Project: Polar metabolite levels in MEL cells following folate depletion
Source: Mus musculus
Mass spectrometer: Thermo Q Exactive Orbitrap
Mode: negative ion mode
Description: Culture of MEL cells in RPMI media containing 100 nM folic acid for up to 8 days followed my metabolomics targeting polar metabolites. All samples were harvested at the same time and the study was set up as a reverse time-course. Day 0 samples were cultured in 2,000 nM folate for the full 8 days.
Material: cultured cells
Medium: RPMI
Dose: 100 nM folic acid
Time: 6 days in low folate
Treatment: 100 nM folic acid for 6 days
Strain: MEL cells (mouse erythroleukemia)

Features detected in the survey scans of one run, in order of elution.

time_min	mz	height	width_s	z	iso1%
12.38	522.961	2.6e4	14	-	-
12.38	80.012	2.4e4	12	-	-
12.38	515.433	2.2e4	6	-	-
12.42	369.001	4.9e5	16	1	8
12.42	252.469	4.5e5	16	-	-
12.42	365.038	1.9e5	19	1	14
12.42	301.532	1.4e5	16	-	-
12.42	183.996	1.3e5	14	-	-
12.42	125.901	7.8e4	12	-	-
12.42	519.925	5.4e4	14	-	-
12.42	205.036	5.3e4	12	-	-
12.42	144.067	4.3e4	117	-	-
12.42	113.000	4.2e4	388	-	-
12.42	526.931	3.0e4	14	-	-
12.42	421.469	2.9e4	9	-	-
12.46	260.475	2.8e5	16	2	28
12.46	521.958	1.2e5	16	-	-
12.46	281.481	9.7e4	14	-	-
12.46	492.963	8.4e4	12	-	-
12.46	252.971	4.9e4	16	-	-
12.46	259.459	4.7e4	12	-	-
12.46	140.036	3.5e4	86	-	-
12.46	118.051	3.4e4	53	-	-
12.46	90.028	3.1e4	26	-	-
12.46	126.020	2.9e4	327	-	-
12.46	128.072	2.6e4	14	-	-
12.46	139.052	2.3e4	16	-	-
12.50	604.072	4.4e5	16	1	22
12.50	525.928	1.3e5	16	-	-
12.50	537.935	7.2e4	19	-	-
12.50	299.464	5.6e4	12	-	-
12.50	541.906	4.0e4	9	-	-
12.50	511.938	4.0e4	8	-	-
12.50	423.982	3.8e4	14	-	-
12.50	261.474	3.4e4	9	-	-
12.50	110.036	3.3e4	19	-	-
12.50	515.439	3.2e4	7	-	-
12.50	260.862	3.1e4	9	-	-
12.50	493.960	3.0e4	9	-	-
12.50	233.155	2.6e4	14	-	-
